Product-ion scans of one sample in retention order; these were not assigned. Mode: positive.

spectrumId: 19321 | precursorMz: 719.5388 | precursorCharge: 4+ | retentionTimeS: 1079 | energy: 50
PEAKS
221.9874 (3791)
228.4265 (9999)
807.7462 (4606)
1367.7390 (5209)

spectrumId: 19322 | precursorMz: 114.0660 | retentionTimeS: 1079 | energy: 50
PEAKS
44.0495 (9999)
68.0493 (4233)
114.0665 (8637)

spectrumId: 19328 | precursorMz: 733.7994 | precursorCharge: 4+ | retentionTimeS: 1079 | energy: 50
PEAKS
228.4177 (9999)
368.3982 (1282)

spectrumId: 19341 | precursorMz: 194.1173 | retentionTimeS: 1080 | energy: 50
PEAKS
70.0825 (3462)
83.9190 (3903)
135.0440 (9999)
194.1164 (5317)

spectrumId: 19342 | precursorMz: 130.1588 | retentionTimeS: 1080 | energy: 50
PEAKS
84.0443 (8813)
84.0807 (9999)
112.1012 (899)
130.1582 (1328)

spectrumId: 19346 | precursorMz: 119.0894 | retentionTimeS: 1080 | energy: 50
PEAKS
54.7627 (9687)
64.9521 (9994)
73.0839 (9999)
94.8005 (9169)

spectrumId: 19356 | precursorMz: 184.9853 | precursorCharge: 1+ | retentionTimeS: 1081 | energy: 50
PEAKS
83.6973 (8481)
113.6557 (9359)
120.7607 (8861)
136.2561 (8451)
148.5182 (9999)
148.7386 (8505)

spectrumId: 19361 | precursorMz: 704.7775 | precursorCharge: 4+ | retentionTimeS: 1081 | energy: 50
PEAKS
195.9114 (1254)
228.4176 (9999)
258.8789 (1360)
325.2587 (1417)
345.4990 (1182)
529.9272 (1306)
805.4980 (1459)

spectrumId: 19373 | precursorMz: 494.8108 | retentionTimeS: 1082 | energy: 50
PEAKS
57.8503 (2157)
76.5289 (1909)
127.8826 (1888)
152.7508 (1991)
228.4078 (9999)
228.4393 (4091)
456.5313 (2120)

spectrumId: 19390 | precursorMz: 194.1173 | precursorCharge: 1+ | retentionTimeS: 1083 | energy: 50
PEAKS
45.0336 (9999)
48.1842 (8085)
66.0403 (7665)
94.7244 (7973)
107.2921 (7929)
125.2857 (7460)
140.5149 (7948)

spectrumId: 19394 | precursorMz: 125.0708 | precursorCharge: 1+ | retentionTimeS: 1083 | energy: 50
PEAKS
80.3888 (4172)
125.0712 (9999)

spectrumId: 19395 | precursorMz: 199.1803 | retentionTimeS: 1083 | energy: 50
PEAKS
52.8288 (9101)
58.3566 (9355)
65.9995 (9281)
82.7034 (9999)
117.1220 (9257)

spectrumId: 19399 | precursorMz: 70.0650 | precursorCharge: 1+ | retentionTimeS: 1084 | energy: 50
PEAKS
45.2394 (131)
70.0650 (9999)

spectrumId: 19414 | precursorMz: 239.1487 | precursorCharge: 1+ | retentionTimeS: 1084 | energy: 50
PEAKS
52.4576 (5097)
64.2301 (5566)
81.8466 (6454)
100.3442 (5400)
101.6752 (6948)
174.1604 (5751)
228.4057 (9999)
228.4302 (7236)

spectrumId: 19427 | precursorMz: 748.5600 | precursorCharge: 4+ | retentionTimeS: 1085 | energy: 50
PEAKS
228.4017 (5380)
228.4259 (9999)
313.7716 (5058)
874.5991 (4824)
1409.2305 (5522)

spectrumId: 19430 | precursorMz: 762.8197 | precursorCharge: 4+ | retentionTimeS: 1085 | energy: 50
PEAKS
228.4209 (9999)
378.4535 (2179)
413.4619 (2265)
524.2535 (2378)
724.0268 (2350)
1140.2266 (2702)
2085.9663 (2563)

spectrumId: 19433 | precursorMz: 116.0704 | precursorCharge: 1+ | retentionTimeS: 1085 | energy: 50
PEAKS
70.0650 (9999)
116.0705 (2082)

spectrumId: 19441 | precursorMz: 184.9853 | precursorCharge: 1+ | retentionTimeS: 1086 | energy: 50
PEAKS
42.6160 (9809)
88.5512 (9999)

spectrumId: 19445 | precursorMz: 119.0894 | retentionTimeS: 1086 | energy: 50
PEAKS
74.7576 (8534)
84.7434 (9579)
87.0269 (9999)

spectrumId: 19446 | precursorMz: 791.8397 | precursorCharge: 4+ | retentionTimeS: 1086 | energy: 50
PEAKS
228.4023 (9999)
228.4346 (7387)
2260.7788 (3049)

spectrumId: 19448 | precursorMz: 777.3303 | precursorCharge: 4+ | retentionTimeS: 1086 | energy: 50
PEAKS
228.4213 (9999)
289.2773 (6166)
293.0815 (6005)
736.5837 (6181)
1332.2050 (6049)
1770.5201 (7387)
2255.0737 (6498)

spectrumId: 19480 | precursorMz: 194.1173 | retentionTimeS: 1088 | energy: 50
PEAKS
47.4064 (2761)
54.1881 (3056)
61.4580 (2676)
62.3372 (2839)
62.7509 (3049)
68.9890 (2863)
125.3464 (3091)
135.0437 (9999)
192.2947 (2903)
194.1162 (3283)

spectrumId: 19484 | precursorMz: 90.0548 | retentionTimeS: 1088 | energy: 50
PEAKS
44.0494 (9999)
90.0552 (816)

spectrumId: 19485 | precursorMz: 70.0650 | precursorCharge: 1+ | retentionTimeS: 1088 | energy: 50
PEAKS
70.0650 (9999)

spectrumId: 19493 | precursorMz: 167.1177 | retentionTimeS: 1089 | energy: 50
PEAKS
104.0579 (3340)
121.0847 (9999)
121.8608 (3337)
139.1227 (3017)

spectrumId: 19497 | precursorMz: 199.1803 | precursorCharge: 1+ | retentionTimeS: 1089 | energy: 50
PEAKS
50.4043 (8359)
94.0485 (9999)
186.7393 (8671)

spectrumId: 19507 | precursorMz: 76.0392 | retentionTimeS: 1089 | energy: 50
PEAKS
47.8827 (9999)
76.0394 (8852)

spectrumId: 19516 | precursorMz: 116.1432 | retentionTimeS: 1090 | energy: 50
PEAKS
70.0650 (9999)

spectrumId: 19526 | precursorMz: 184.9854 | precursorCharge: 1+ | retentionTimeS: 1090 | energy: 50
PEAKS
52.2820 (8915)
60.2129 (9179)
72.9290 (8622)
76.5709 (9892)
117.9802 (9999)

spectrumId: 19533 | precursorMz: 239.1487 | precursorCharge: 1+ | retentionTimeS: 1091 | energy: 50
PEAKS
65.2978 (4938)
76.7373 (4436)
210.5243 (4702)
215.2057 (5297)
228.4108 (9999)

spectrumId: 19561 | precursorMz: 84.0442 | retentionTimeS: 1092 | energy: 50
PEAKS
56.0495 (4574)
84.0444 (9999)

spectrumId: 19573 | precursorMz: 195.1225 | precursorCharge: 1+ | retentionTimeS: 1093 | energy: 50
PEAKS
45.0336 (9999)
48.8244 (6904)
53.1246 (6991)
54.7228 (6576)
70.0652 (8114)
81.5825 (8446)
86.7155 (7392)
94.5656 (7260)
111.1104 (6889)
192.3461 (6860)

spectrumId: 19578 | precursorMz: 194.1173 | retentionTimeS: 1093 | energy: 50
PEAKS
47.0769 (4277)
66.8494 (5385)
126.5222 (4406)
135.0440 (9999)
150.2945 (4587)
194.1165 (5302)

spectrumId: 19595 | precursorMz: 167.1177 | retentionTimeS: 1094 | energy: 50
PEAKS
100.9590 (3310)
104.0582 (3354)
121.0844 (9999)
167.1158 (3596)

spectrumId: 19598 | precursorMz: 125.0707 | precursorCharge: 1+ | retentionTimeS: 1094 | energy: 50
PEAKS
75.7420 (5756)
87.0181 (5678)
102.6936 (5058)
113.4352 (5527)
115.9415 (6049)
125.0705 (9999)

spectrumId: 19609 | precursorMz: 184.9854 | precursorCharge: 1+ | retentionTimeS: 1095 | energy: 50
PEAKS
42.8522 (8183)
65.2310 (8783)
73.5438 (8100)
75.2843 (7865)
78.5052 (8759)
78.6925 (9452)
86.7879 (9999)
88.3525 (9672)
89.5625 (9403)
107.6225 (7646)

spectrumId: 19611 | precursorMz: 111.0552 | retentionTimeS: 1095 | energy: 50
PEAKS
51.5706 (4269)
111.0553 (9999)

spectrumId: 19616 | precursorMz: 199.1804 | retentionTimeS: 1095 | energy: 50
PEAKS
112.8500 (9540)
162.4317 (9999)

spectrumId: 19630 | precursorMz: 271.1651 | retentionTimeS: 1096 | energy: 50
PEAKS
58.3505 (2274)
59.4709 (2614)
69.3434 (2184)
86.5157 (2496)
93.6299 (2208)
195.4869 (2201)
210.3764 (2795)
228.4046 (9999)
228.4354 (6000)

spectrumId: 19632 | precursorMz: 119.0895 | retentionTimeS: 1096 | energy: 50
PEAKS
45.9086 (8305)
50.7541 (9208)
69.6459 (8617)
71.0885 (9999)
92.3404 (8271)
117.4481 (9530)

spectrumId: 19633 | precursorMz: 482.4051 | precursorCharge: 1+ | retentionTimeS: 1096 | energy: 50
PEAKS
61.0941 (8554)
226.4915 (8163)
228.4268 (9408)
314.6128 (7948)
326.6448 (9999)

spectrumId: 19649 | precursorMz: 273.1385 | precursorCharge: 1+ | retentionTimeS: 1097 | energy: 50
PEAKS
57.0583 (5322)
78.9478 (5483)
108.1332 (5371)
167.0733 (5712)
180.0808 (9999)
273.1422 (6078)

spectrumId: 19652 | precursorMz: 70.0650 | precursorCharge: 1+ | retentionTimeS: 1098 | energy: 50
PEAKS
69.2270 (116)
70.0650 (9999)

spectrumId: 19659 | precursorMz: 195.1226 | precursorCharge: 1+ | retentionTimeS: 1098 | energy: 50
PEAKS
47.2314 (8022)
68.2873 (9999)
75.9392 (8335)
98.4986 (8395)
123.9684 (8199)

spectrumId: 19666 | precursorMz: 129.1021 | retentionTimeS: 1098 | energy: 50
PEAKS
47.8851 (2719)
52.9944 (2724)
61.3133 (3115)
84.0810 (9999)
94.7402 (2971)
118.4262 (2981)

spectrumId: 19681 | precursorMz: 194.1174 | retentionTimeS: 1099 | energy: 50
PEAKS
65.0970 (3342)
100.1140 (3899)
135.0438 (9999)
142.9366 (4101)

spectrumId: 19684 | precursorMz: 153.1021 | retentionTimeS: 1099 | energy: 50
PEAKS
47.2678 (9906)
77.6740 (9857)
105.0472 (9687)
135.6663 (9999)
143.3622 (9906)
144.9688 (8842)
153.1024 (8471)

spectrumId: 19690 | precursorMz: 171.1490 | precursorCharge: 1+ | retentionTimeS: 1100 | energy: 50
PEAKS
41.0597 (4680)
46.0651 (8193)
72.0443 (9999)
123.1641 (4694)
126.0102 (4704)
171.1476 (5219)

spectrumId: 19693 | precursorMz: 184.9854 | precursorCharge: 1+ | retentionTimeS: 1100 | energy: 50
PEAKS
81.5998 (9623)
83.9821 (9809)
84.6232 (9999)

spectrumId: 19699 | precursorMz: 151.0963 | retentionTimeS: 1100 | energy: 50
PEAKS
43.3329 (9999)
48.9666 (9750)
56.4142 (9110)
104.5806 (9643)
104.8434 (9828)
142.5482 (8886)

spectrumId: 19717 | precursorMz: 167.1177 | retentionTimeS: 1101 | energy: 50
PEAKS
40.9051 (3081)
42.2185 (2937)
43.3233 (2956)
78.8563 (2893)
94.7613 (3708)
101.8012 (3288)
121.0843 (9999)
167.1186 (3361)

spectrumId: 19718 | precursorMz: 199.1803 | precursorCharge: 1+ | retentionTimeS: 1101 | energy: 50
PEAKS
74.0962 (9999)
97.0182 (5786)
142.9087 (6132)
159.9823 (6474)

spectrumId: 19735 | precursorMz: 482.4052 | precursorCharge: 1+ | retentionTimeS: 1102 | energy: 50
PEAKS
51.8934 (8642)
203.0390 (9833)
277.2808 (8651)
398.4905 (9999)

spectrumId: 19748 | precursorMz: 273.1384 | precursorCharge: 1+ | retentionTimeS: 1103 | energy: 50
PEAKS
129.4539 (3308)
167.0740 (5351)
180.0807 (5043)
228.3992 (3513)
228.4239 (9999)

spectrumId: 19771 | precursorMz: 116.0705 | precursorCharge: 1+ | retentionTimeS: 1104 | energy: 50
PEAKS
70.0650 (9999)
116.0705 (2190)

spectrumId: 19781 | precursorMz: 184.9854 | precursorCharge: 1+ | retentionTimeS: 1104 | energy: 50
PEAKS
47.0414 (8193)
116.9719 (9999)
134.8765 (9867)
156.9884 (9174)

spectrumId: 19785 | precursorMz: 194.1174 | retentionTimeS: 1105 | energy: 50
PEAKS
46.0033 (8178)
75.0686 (9389)
109.9364 (9701)
135.0440 (9999)
158.0142 (8813)

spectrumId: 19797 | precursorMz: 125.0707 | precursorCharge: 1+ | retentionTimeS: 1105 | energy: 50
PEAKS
78.6199 (5126)
122.7714 (4924)
125.0708 (9999)

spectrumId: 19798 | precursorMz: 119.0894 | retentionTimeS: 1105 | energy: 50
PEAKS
47.2817 (9350)
53.0820 (9643)
56.4461 (9999)
57.7618 (8515)
70.7636 (9755)
98.0586 (9491)

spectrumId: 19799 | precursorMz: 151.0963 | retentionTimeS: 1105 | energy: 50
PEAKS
44.7820 (9950)
52.8866 (9999)
93.3583 (9418)

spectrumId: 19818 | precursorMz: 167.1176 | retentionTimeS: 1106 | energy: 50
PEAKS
66.8148 (3147)
68.2699 (2885)
74.8726 (2768)
121.0838 (9999)
139.1239 (4860)

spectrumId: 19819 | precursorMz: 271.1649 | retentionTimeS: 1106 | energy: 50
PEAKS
76.2463 (4143)
80.1395 (3249)
82.4235 (3298)
155.3692 (3208)
165.4720 (3420)
228.4214 (9999)

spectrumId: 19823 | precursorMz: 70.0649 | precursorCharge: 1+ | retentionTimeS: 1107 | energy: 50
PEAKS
48.5561 (117)
70.0650 (9999)

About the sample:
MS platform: Thermo Orbitrap Exploris 240
Sample: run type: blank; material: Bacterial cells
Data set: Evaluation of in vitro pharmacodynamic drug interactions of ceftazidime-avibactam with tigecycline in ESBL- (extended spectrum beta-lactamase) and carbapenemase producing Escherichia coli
